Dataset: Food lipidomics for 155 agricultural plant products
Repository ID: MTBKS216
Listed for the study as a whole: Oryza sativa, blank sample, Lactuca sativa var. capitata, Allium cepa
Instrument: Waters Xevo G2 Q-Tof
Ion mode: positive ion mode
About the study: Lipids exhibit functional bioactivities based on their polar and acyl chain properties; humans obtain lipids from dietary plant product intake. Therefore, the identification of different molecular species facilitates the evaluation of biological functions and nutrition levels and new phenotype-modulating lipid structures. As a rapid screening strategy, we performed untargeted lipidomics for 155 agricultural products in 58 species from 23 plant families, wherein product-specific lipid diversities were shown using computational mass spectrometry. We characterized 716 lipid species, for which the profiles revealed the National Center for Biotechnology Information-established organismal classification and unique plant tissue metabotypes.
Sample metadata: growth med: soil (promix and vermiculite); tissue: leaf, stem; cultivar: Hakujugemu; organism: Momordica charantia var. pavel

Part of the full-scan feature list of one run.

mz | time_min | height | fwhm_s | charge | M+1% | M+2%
1381.097 | 2.12 | 5.3e2 | 3 | 3 | 162 | -
1028.828 | 2.12 | 4.8e2 | 3 | - | - | -
1040.329 | 2.12 | 4.6e2 | 6 | - | - | -
1035.572 | 2.13 | 1.5e3 | 4 | - | - | -
1029.320 | 2.13 | 1.5e3 | 2 | - | - | -
242.246 | 2.13 | 8.7e2 | 2 | - | - | -
1029.571 | 2.13 | 8.0e2 | 4 | - | - | -
812.521 | 2.13 | 7.6e2 | 5 | - | - | -
700.460 | 2.14 | 9.0e2 | 8 | - | - | -
582.396 | 2.14 | 7.8e2 | 6 | - | - | -
1029.817 | 2.14 | 6.2e2 | 4 | - | - | -
701.446 | 2.14 | 4.5e2 | 6 | - | - | -
690.478 | 2.14 | 4.3e2 | 3 | - | - | -
813.502 | 2.14 | 4.2e2 | 7 | - | - | -
661.453 | 2.14 | 3.9e2 | 5 | - | - | -
770.458 | 2.15 | 7.7e2 | 4 | 1 | 49 | -
788.533 | 2.15 | 4.4e2 | 7 | - | - | -
690.508 | 2.15 | 3.8e2 | 7 | - | - | -
581.397 | 2.16 | 1.0e3 | 7 | - | - | -
771.504 | 2.16 | 9.9e2 | 6 | - | - | -
829.508 | 2.16 | 8.8e2 | 5 | - | - | -
634.429 | 2.16 | 7.0e2 | 5 | 1 | 36 | -
190.959 | 2.16 | 6.1e2 | 13 | - | - | -
188.960 | 2.16 | 5.8e2 | 5 | - | - | -
788.508 | 2.17 | 1.4e3 | 3 | 1 | 35 | -
771.491 | 2.17 | 1.1e3 | 3 | - | - | -
861.490 | 2.17 | 8.3e2 | 5 | - | - | -
846.516 | 2.17 | 7.2e2 | 2 | - | - | -
603.436 | 2.17 | 6.7e2 | 5 | - | - | -
845.482 | 2.17 | 6.1e2 | 6 | - | - | -
312.361 | 2.17 | 5.9e2 | 6 | - | - | -
862.482 | 2.17 | 5.8e2 | 4 | - | - | -
300.286 | 2.17 | 3.7e2 | 7 | - | - | -
620.439 | 2.18 | 1.4e3 | 7 | - | - | -
845.497 | 2.18 | 1.2e3 | 3 | - | - | -
838.535 | 2.18 | 1.1e3 | 5 | 1 | 47 | -
841.551 | 2.18 | 1.0e3 | 4 | - | - | -
1077.539 | 2.18 | 8.3e2 | 4 | 1 | 64 | -
625.443 | 2.18 | 7.1e2 | 3 | - | - | -
352.323 | 2.18 | 6.4e2 | 5 | - | - | -
496.344 | 2.18 | 4.9e2 | 5 | - | - | -
691.253 | 2.18 | 4.5e2 | 4 | - | - | -
634.415 | 2.18 | 3.6e2 | 6 | - | - | -
658.408 | 2.18 | 3.5e2 | 4 | - | - | -
1078.221 | 2.19 | 1.2e3 | 4 | - | - | -
629.269 | 2.19 | 1.0e3 | 5 | - | - | -
170.129 | 2.19 | 7.4e2 | 5 | - | - | -
512.333 | 2.19 | 7.1e2 | 5 | - | - | -
1060.666 | 2.19 | 3.7e2 | 3 | - | - | -
829.546 | 2.19 | 3.3e2 | 7 | - | - | -
629.256 | 2.20 | 1.3e3 | 4 | 1 | 54 | -
184.073 | 2.20 | 1.1e3 | 4 | - | - | -
647.469 | 2.20 | 1.0e3 | 3 | - | - | -
384.318 | 2.20 | 7.7e2 | 4 | - | - | -
628.258 | 2.20 | 6.3e2 | 4 | - | - | -
1078.890 | 2.20 | 4.8e2 | 2 | - | - | -
1131.765 | 2.20 | 4.8e2 | 2 | 1 | 101 | -
114.092 | 2.21 | 4.0e2 | 11 | - | - | -
392.282 | 2.21 | 3.9e2 | 5 | - | - | -
633.416 | 2.22 | 5.8e2 | 4 | - | - | -
615.408 | 2.23 | 4.6e2 | 3 | - | - | -
646.430 | 2.23 | 4.1e2 | 2 | - | - | -
419.332 | 2.23 | 3.8e2 | 3 | - | - | -
603.426 | 2.24 | 6.0e2 | 9 | - | - | -
263.238 | 2.25 | 6.6e2 | 7 | - | - | -
840.533 | 2.26 | 3.5e2 | 6 | - | - | -
1158.316 | 2.26 | 1.2e3 | 4 | - | - | -
170.130 | 2.26 | 7.1e2 | 7 | - | - | -
675.479 | 2.26 | 6.7e2 | 9 | 1 | 38 | -
1158.642 | 2.26 | 6.2e2 | 4 | - | - | -
661.466 | 2.26 | 5.4e2 | 6 | - | - | -
660.454 | 2.26 | 5.0e2 | 6 | - | - | -
688.465 | 2.27 | 5.1e2 | 5 | - | - | -
572.418 | 2.28 | 1.1e3 | 6 | - | - | -
662.449 | 2.28 | 5.0e2 | 7 | - | - | -
423.305 | 2.28 | 3.8e2 | 5 | - | - | -
256.261 | 2.30 | 1.3e3 | 5 | - | - | -
616.401 | 2.30 | 1.1e3 | 5 | - | - | -
573.427 | 2.30 | 7.5e2 | 7 | - | - | -
337.275 | 2.30 | 5.1e2 | 5 | - | - | -
812.490 | 2.30 | 4.8e2 | 6 | - | - | -
111.093 | 2.30 | 4.5e2 | 11 | - | - | -
660.487 | 2.30 | 3.9e2 | 11 | - | - | -
171.147 | 2.32 | 1.2e3 | 8 | - | - | -
149.932 | 2.32 | 1.2e3 | 81 | - | - | -
615.401 | 2.32 | 3.6e2 | 4 | - | - | -
628.454 | 2.34 | 3.7e2 | 7 | - | - | -
630.452 | 2.36 | 1.2e3 | 11 | - | - | -
593.271 | 2.36 | 4.1e2 | 7 | - | - | -
1083.205 | 2.37 | 8.2e2 | 6 | - | - | -
648.482 | 2.37 | 7.4e2 | 8 | - | - | -
731.444 | 2.39 | 7.3e2 | 6 | - | - | -
580.396 | 2.41 | 6.4e2 | 4 | - | - | -
743.424 | 2.41 | 5.9e2 | 4 | - | - | -
645.451 | 2.41 | 4.4e2 | 5 | - | - | -
675.492 | 2.41 | 4.0e2 | 7 | - | - | -
525.374 | 2.42 | 7.0e2 | 8 | - | - | -
721.441 | 2.42 | 5.8e2 | 6 | - | - | -
681.490 | 2.42 | 3.5e2 | 3 | - | - | -
181.124 | 2.43 | 1.5e3 | 12 | - | - | -
738.478 | 2.43 | 9.1e2 | 7 | - | - | -
773.519 | 2.43 | 3.9e2 | 4 | - | - | -
621.429 | 2.43 | 3.8e2 | 4 | - | - | -
285.221 | 2.44 | 5.9e2 | 4 | - | - | -
601.337 | 2.44 | 5.4e2 | 8 | - | - | -
1002.570 | 2.44 | 3.9e2 | 6 | - | - | -
778.475 | 2.44 | 3.7e2 | 6 | - | - | -
680.469 | 2.46 | 1.6e3 | 2 | - | - | -
623.410 | 2.46 | 8.3e2 | 6 | 1 | 46 | -
128.109 | 2.46 | 5.3e2 | 4 | - | - | -
1077.873 | 2.47 | 1.4e3 | 11 | - | - | -
1078.548 | 2.47 | 8.6e2 | 11 | - | - | -
1078.897 | 2.48 | 7.5e2 | 4 | - | - | -
149.026 | 2.48 | 6.8e2 | 10 | - | - | -
790.512 | 2.49 | 8.2e2 | 5 | - | - | -
199.171 | 2.49 | 6.5e2 | 5 | - | - | -
1083.543 | 2.49 | 5.9e2 | 3 | - | - | -
776.490 | 2.49 | 3.6e2 | 8 | - | - | -
331.282 | 2.51 | 1.2e3 | 4 | - | - | -
282.278 | 2.51 | 1.0e3 | 8 | - | - | -
696.478 | 2.51 | 8.6e2 | 7 | - | - | -
190.959 | 2.51 | 6.9e2 | 5 | - | - | -
188.960 | 2.52 | 1.0e3 | 34 | - | - | -
806.531 | 2.52 | 1.0e3 | 9 | - | - | -
170.132 | 2.52 | 8.7e2 | 16 | - | - | -
568.404 | 2.52 | 4.2e2 | 13 | - | - | -
600.312 | 2.55 | 8.6e2 | 7 | - | - | -
270.280 | 2.57 | 1.1e3 | 8 | - | - | -
221.150 | 2.57 | 7.8e2 | 6 | - | - | -
167.108 | 2.57 | 7.3e2 | 11 | - | - | -
631.465 | 2.57 | 5.5e2 | 24 | - | - | -
303.230 | 2.57 | 3.3e2 | 18 | - | - | -
171.148 | 2.59 | 8.9e2 | 34 | - | - | -
582.403 | 2.59 | 8.2e2 | 11 | - | - | -
581.401 | 2.59 | 7.7e2 | 6 | - | - | -
675.473 | 2.59 | 6.2e2 | 9 | - | - | -
826.530 | 2.59 | 6.0e2 | 10 | - | - | -
155.109 | 2.59 | 4.0e2 | 13 | - | - | -
415.302 | 2.61 | 1.0e3 | 10 | - | - | -
547.390 | 2.61 | 5.4e2 | 9 | - | - | -
645.420 | 2.61 | 5.1e2 | 10 | - | - | -
826.550 | 2.61 | 5.1e2 | 10 | - | - | -
643.480 | 2.61 | 4.4e2 | 24 | - | - | -
829.499 | 2.61 | 4.1e2 | 13 | - | - | -
237.186 | 2.64 | 4.0e2 | 13 | - | - | -
184.073 | 2.66 | 1.4e3 | 12 | - | - | -
829.519 | 2.66 | 7.8e2 | 15 | - | - | -
779.508 | 2.69 | 4.5e2 | 7 | 1 | 56 | -
301.218 | 2.71 | 5.1e2 | 6 | - | - | -
631.473 | 2.71 | 3.3e2 | 7 | - | - | -
193.157 | 2.73 | 6.4e2 | 5 | - | - | -
169.133 | 2.74 | 1.0e3 | 17 | - | - | -
971.606 | 2.74 | 9.3e2 | 6 | - | - | -
611.465 | 2.74 | 9.1e2 | 9 | - | - | -
188.956 | 2.74 | 8.2e2 | 11 | - | - | -
586.418 | 2.74 | 8.1e2 | 10 | - | - | -
975.567 | 2.74 | 7.9e2 | 4 | - | - | -
773.510 | 2.74 | 7.8e2 | 6 | - | - | -
808.533 | 2.74 | 7.2e2 | 8 | - | - | -
611.437 | 2.74 | 4.7e2 | 23 | - | - | -
676.483 | 2.74 | 4.4e2 | 21 | - | - | -
209.152 | 2.74 | 3.5e2 | 10 | - | - | -
567.406 | 2.76 | 8.4e2 | 8 | - | - | -
509.364 | 2.76 | 5.8e2 | 20 | - | - | -
586.449 | 2.76 | 5.3e2 | 5 | - | - | -
971.642 | 2.78 | 5.2e2 | 15 | - | - | -
796.531 | 2.78 | 3.9e2 | 10 | - | - | -
792.514 | 2.79 | 7.7e2 | 7 | - | - | -
968.603 | 2.79 | 6.3e2 | 6 | - | - | -
794.538 | 2.80 | 1.4e3 | 22 | - | - | -
555.423 | 2.80 | 4.6e2 | 19 | - | - | -
690.515 | 2.82 | 4.7e2 | 9 | - | - | -
428.774 | 2.82 | 4.0e2 | 5 | - | - | -
826.569 | 2.82 | 3.6e2 | 3 | - | - | -
565.407 | 2.84 | 1.1e3 | 9 | - | - | -
169.140 | 2.84 | 7.7e2 | 6 | - | - | -
788.541 | 2.84 | 7.7e2 | 9 | - | - | -
618.427 | 2.84 | 6.3e2 | 14 | - | - | -
190.961 | 2.84 | 5.3e2 | 15 | - | - | -
805.564 | 2.84 | 4.4e2 | 9 | - | - | -
858.554 | 2.84 | 4.1e2 | 9 | - | - | -
492.353 | 2.84 | 4.0e2 | 18 | - | - | -
429.286 | 2.84 | 3.7e2 | 11 | - | - | -
193.156 | 2.88 | 8.4e2 | 9 | - | - | -
221.154 | 2.88 | 8.2e2 | 13 | - | - | -
678.462 | 2.88 | 6.7e2 | 8 | - | - | -
520.359 | 2.88 | 5.7e2 | 14 | 1 | 35 | -
852.577 | 2.88 | 5.7e2 | 12 | - | - | -
271.204 | 2.88 | 3.5e2 | 12 | - | - | -
647.472 | 2.90 | 1.3e3 | 6 | - | - | -
342.262 | 2.90 | 1.1e3 | 7 | - | - | -
190.957 | 2.90 | 9.4e2 | 25 | - | - | -
847.542 | 2.90 | 4.7e2 | 13 | - | - | -
221.159 | 2.90 | 4.1e2 | 18 | - | - | -
657.491 | 2.90 | 3.3e2 | 10 | - | - | -
411.367 | 2.93 | 1.4e3 | 5 | - | - | -
114.089 | 2.93 | 4.2e2 | 16 | - | - | -
659.473 | 2.93 | 4.1e2 | 22 | - | - | -
427.362 | 2.97 | 1.4e3 | 11 | - | - | -
866.597 | 2.97 | 1.4e3 | 7 | - | - | -
812.517 | 2.97 | 1.1e3 | 11 | - | - | -
811.502 | 2.97 | 9.2e2 | 7 | - | - | -
777.513 | 2.97 | 8.9e2 | 6 | 1 | 69 | -
569.426 | 2.97 | 4.4e2 | 11 | - | - | -
627.464 | 2.99 | 1.3e3 | 6 | - | - | -
796.549 | 2.99 | 1.1e3 | 8 | - | - | -
755.504 | 2.99 | 9.3e2 | 8 | - | - | -
795.532 | 2.99 | 8.7e2 | 9 | - | - | -
613.466 | 2.99 | 8.5e2 | 11 | - | - | -
237.190 | 2.99 | 5.5e2 | 9 | - | - | -
882.581 | 2.99 | 4.9e2 | 9 | - | - | -
847.582 | 2.99 | 4.9e2 | 9 | - | - | -
412.784 | 3.03 | 1.1e3 | 4 | - | - | -
631.467 | 3.03 | 1.0e3 | 21 | - | - | -
199.170 | 3.03 | 7.7e2 | 9 | - | - | -
442.373 | 3.03 | 6.8e2 | 10 | - | - | -
170.125 | 3.03 | 6.4e2 | 7 | - | - | -
416.785 | 3.03 | 6.2e2 | 10 | - | - | -
609.451 | 3.03 | 5.2e2 | 5 | - | - | -
834.571 | 3.03 | 4.1e2 | 13 | - | - | -
756.530 | 3.04 | 1.4e3 | 7 | - | - | -
733.545 | 3.04 | 8.5e2 | 8 | - | - | -
409.287 | 3.04 | 7.3e2 | 6 | - | - | -
712.502 | 3.04 | 5.4e2 | 5 | - | - | -
628.449 | 3.04 | 3.4e2 | 7 | - | - | -
310.310 | 3.05 | 1.5e3 | 4 | - | - | -
421.796 | 3.05 | 1.1e3 | 5 | - | - | -
733.554 | 3.05 | 9.9e2 | 11 | - | - | -
800.573 | 3.05 | 6.5e2 | 17 | - | - | -
408.782 | 3.05 | 4.9e2 | 5 | - | - | -
770.500 | 3.05 | 4.1e2 | 9 | - | - | -
688.494 | 3.05 | 8.2e2 | 19 | - | - | -
565.398 | 3.05 | 7.1e2 | 18 | - | - | -
566.379 | 3.05 | 6.8e2 | 3 | - | - | -
128.107 | 3.05 | 4.1e2 | 23 | - | - | -
304.241 | 3.06 | 3.7e2 | 9 | - | - | -
419.284 | 3.06 | 3.4e2 | 8 | - | - | -
442.802 | 3.08 | 1.6e3 | 5 | 2 | 78 | -
772.564 | 3.08 | 7.8e2 | 8 | - | - | -
491.351 | 3.08 | 7.7e2 | 6 | - | - | -
421.775 | 3.08 | 6.5e2 | 13 | - | - | -
414.274 | 3.10 | 1.1e3 | 7 | - | - | -
436.345 | 3.10 | 8.9e2 | 13 | - | - | -
209.081 | 3.12 | 1.5e3 | 7 | - | - | -
413.783 | 3.12 | 1.2e3 | 8 | - | - | -
412.292 | 3.12 | 1.0e3 | 7 | - | - | -
825.593 | 3.12 | 7.5e2 | 14 | - | - | -
251.186 | 3.12 | 3.9e2 | 15 | - | - | -
814.558 | 3.15 | 1.2e3 | 10 | - | - | -
1098.459 | 3.15 | 1.1e3 | 9 | - | - | -
796.553 | 3.15 | 9.0e2 | 14 | - | - | -
169.134 | 3.15 | 7.3e2 | 32 | - | - | -
728.482 | 3.15 | 6.8e2 | 12 | - | - | -
569.439 | 3.15 | 6.6e2 | 8 | - | - | -
280.167 | 3.15 | 6.5e2 | 7 | - | - | -
612.459 | 3.15 | 3.4e2 | 9 | - | - | -
420.773 | 3.19 | 6.6e2 | 11 | - | - | -
169.129 | 3.19 | 5.7e2 | 17 | - | - | -
816.581 | 3.19 | 4.6e2 | 10 | - | - | -
1317.935 | 3.19 | 4.0e2 | 8 | - | - | -
713.486 | 3.19 | 4.0e2 | 20 | - | - | -
449.324 | 3.19 | 3.7e2 | 10 | - | - | -
392.767 | 3.19 | 3.3e2 | 15 | - | - | -
147.931 | 3.22 | 1.1e3 | 34 | - | - | -
796.540 | 3.22 | 1.1e3 | 14 | - | - | -
441.786 | 3.22 | 8.8e2 | 14 | - | - | -
674.510 | 3.22 | 8.5e2 | 9 | - | - | -
821.530 | 3.22 | 4.5e2 | 13 | - | - | -
1097.949 | 3.22 | 3.3e2 | 20 | 3 | 141 | -
783.521 | 3.26 | 9.2e2 | 10 | - | - | -
190.955 | 3.26 | 8.9e2 | 12 | - | - | -
1314.127 | 3.26 | 8.3e2 | 11 | - | - | -
1317.739 | 3.26 | 6.3e2 | 18 | - | - | -
824.522 | 3.26 | 5.5e2 | 11 | - | - | -
673.500 | 3.29 | 1.2e3 | 10 | - | - | -
1317.341 | 3.29 | 9.3e2 | 13 | - | - | -
399.781 | 3.29 | 7.7e2 | 11 | - | - | -
825.557 | 3.29 | 7.5e2 | 5 | - | - | -
1313.930 | 3.29 | 7.2e2 | 15 | - | - | -
1095.106 | 3.29 | 6.5e2 | 14 | 3 | 174 | -
1317.119 | 3.29 | 5.7e2 | 14 | - | - | -
448.319 | 3.29 | 4.4e2 | 7 | - | - | -
804.569 | 3.29 | 4.2e2 | 8 | - | - | -
114.091 | 3.29 | 3.7e2 | 23 | - | - | -
834.540 | 3.32 | 1.1e3 | 6 | - | - | -
1095.611 | 3.32 | 7.5e2 | 15 | - | - | -
1097.777 | 3.32 | 3.7e2 | 17 | 2 | 127 | -
831.513 | 3.33 | 6.9e2 | 6 | - | - | -
371.310 | 3.33 | 6.9e2 | 3 | - | - | -
1095.246 | 3.33 | 6.7e2 | 13 | - | - | -
740.517 | 3.33 | 5.2e2 | 3 | - | - | -
811.552 | 3.33 | 4.1e2 | 7 | - | - | -
853.626 | 3.33 | 4.0e2 | 6 | - | - | -
767.481 | 3.34 | 1.3e3 | 3 | - | - | -
1095.797 | 3.34 | 5.4e2 | 6 | - | - | -
800.591 | 3.34 | 4.2e2 | 8 | - | - | -
1094.938 | 3.34 | 3.8e2 | 10 | 3 | 314 | -
840.541 | 3.35 | 1.3e3 | 6 | - | - | -
409.382 | 3.35 | 8.1e2 | 3 | - | - | -
167.031 | 3.35 | 6.9e2 | 10 | - | - | -
279.169 | 3.35 | 4.3e2 | 9 | - | - | -
775.569 | 3.35 | 4.0e2 | 15 | - | - | -
219.173 | 3.35 | 3.8e2 | 28 | - | - | -
566.381 | 3.35 | 3.7e2 | 13 | - | - | -
840.557 | 3.36 | 1.4e3 | 6 | - | - | -
690.513 | 3.36 | 7.5e2 | 22 | - | - | -
1314.739 | 3.36 | 7.1e2 | 11 | - | - | -
712.487 | 3.36 | 5.7e2 | 9 | - | - | -
688.496 | 3.36 | 5.2e2 | 5 | - | - | -
1313.736 | 3.36 | 4.3e2 | 13 | - | - | -
1098.272 | 3.36 | 4.0e2 | 13 | - | - | -
404.776 | 3.37 | 1.5e3 | 3 | 2 | 46 | -
397.384 | 3.37 | 1.3e3 | 5 | - | - | -
606.474 | 3.37 | 7.8e2 | 4 | - | - | -
758.497 | 3.37 | 7.4e2 | 8 | - | - | -
188.956 | 3.37 | 5.3e2 | 17 | - | - | -
183.145 | 3.37 | 3.9e2 | 7 | - | - | -
819.554 | 3.38 | 7.6e2 | 3 | - | - | -
730.501 | 3.38 | 6.8e2 | 7 | - | - | -
774.576 | 3.38 | 6.7e2 | 3 | - | - | -
852.599 | 3.39 | 1.3e3 | 6 | - | - | -
1095.427 | 3.39 | 9.3e2 | 5 | - | - | -
111.092 | 3.39 | 4.6e2 | 23 | - | - | -
816.550 | 3.39 | 4.3e2 | 28 | - | - | -
190.958 | 3.41 | 7.7e2 | 27 | - | - | -
714.511 | 3.41 | 6.0e2 | 6 | - | - | -
566.393 | 3.41 | 3.3e2 | 18 | - | - | -
1314.339 | 3.44 | 6.1e2 | 26 | - | - | -
338.258 | 3.44 | 6.1e2 | 8 | - | - | -
846.530 | 3.44 | 4.1e2 | 9 | - | - | -
420.321 | 3.46 | 7.7e2 | 7 | - | - | -
587.433 | 3.49 | 1.2e3 | 5 | - | - | -
814.584 | 3.53 | 4.7e2 | 16 | - | - | -
812.590 | 3.56 | 1.4e3 | 12 | - | - | -
712.529 | 3.56 | 6.7e2 | 15 | - | - | -
184.075 | 3.60 | 1.2e3 | 15 | - | - | -
701.517 | 3.63 | 1.2e3 | 22 | - | - | -
772.539 | 3.67 | 1.0e3 | 17 | - | - | -
1499.008 | 3.71 | 9.1e2 | 11 | - | - | -
798.569 | 3.82 | 9.1e2 | 13 | - | - | -
1533.041 | 3.85 | 1.1e3 | 9 | - | - | -
1500.021 | 3.85 | 9.8e2 | 24 | - | - | -
1520.059 | 3.85 | 8.4e2 | 17 | - | - | -
1527.065 | 3.92 | 1.6e3 | 15 | - | - | -
1482.051 | 3.92 | 1.6e3 | 15 | - | - | -
404.776 | 3.92 | 1.1e3 | 15 | - | - | -
184.070 | 4.00 | 1.1e3 | 22 | - | - | -
1458.054 | 4.04 | 1.3e3 | 18 | - | - | -
1484.046 | 4.04 | 1.2e3 | 8 | - | - | -
1561.108 | 4.04 | 1.2e3 | 19 | - | - | -
1522.094 | 4.07 | 1.1e3 | 20 | - | - | -
1485.099 | 4.07 | 9.7e2 | 15 | - | - | -
1530.077 | 4.07 | 9.1e2 | 24 | - | - | -
184.074 | 4.07 | 7.7e2 | 18 | - | - | -
188.960 | 4.07 | 5.3e2 | 34 | - | - | -
661.536 | 4.10 | 1.4e3 | 11 | - | - | -
719.550 | 4.10 | 6.1e2 | 13 | - | - | -
1483.084 | 4.18 | 9.2e2 | 19 | - | - | -
1510.122 | 4.22 | 1.5e3 | 19 | - | - | -
1498.116 | 4.22 | 1.2e3 | 12 | - | - | -
1501.015 | 4.22 | 9.7e2 | 20 | - | - | -
1479.080 | 4.22 | 8.9e2 | 11 | - | - | -
1447.054 | 4.25 | 1.6e3 | 21 | - | - | -
838.615 | 4.25 | 1.5e3 | 10 | - | - | -
1448.088 | 4.25 | 1.4e3 | 11 | - | - | -
949.606 | 4.25 | 9.4e2 | 17 | - | - | -
905.547 | 4.25 | 8.1e2 | 37 | - | - | -
1530.113 | 4.25 | 5.7e2 | 19 | - | - | -
1528.090 | 4.25 | 5.3e2 | 13 | - | - | -
1548.124 | 4.25 | 4.4e2 | 13 | - | - | -
707.539 | 4.28 | 1.3e3 | 6 | - | - | -
802.611 | 4.28 | 8.9e2 | 17 | - | - | -
761.478 | 4.32 | 4.4e2 | 25 | - | - | -
1494.073 | 4.35 | 8.4e2 | 15 | - | - | -
784.367 | 4.35 | 8.0e2 | 11 | - | - | -
149.931 | 4.39 | 7.3e2 | 21 | - | - | -
183.150 | 4.43 | 4.8e2 | 15 | - | - | -
576.513 | 4.43 | 4.1e2 | 16 | - | - | -
567.411 | 4.46 | 5.6e2 | 11 | - | - | -
885.570 | 4.50 | 1.3e3 | 12 | - | - | -
903.549 | 4.50 | 6.7e2 | 12 | - | - | -
801.611 | 4.50 | 5.9e2 | 12 | - | - | -
570.434 | 4.53 | 1.5e3 | 15 | - | - | -
967.591 | 4.53 | 1.0e3 | 14 | - | - | -
553.429 | 4.53 | 6.2e2 | 31 | - | - | -
743.550 | 4.53 | 4.3e2 | 11 | - | - | -
620.526 | 4.56 | 9.7e2 | 13 | - | - | -
947.578 | 4.56 | 8.4e2 | 17 | - | - | -
714.524 | 4.56 | 6.0e2 | 18 | - | - | -
923.531 | 4.56 | 5.8e2 | 17 | - | - | -
336.279 | 4.56 | 5.2e2 | 14 | - | - | -
553.441 | 4.56 | 5.0e2 | 17 | - | - | -
802.644 | 4.60 | 8.5e2 | 16 | - | - | -
854.620 | 4.60 | 6.2e2 | 14 | - | - | -
968.540 | 4.60 | 5.4e2 | 13 | - | - | -
406.794 | 4.60 | 4.6e2 | 13 | - | - | -
715.499 | 4.60 | 4.5e2 | 22 | - | - | -
824.607 | 4.64 | 1.3e3 | 10 | - | - | -
199.168 | 4.64 | 8.2e2 | 12 | - | - | -
845.657 | 4.64 | 7.9e2 | 10 | - | - | -
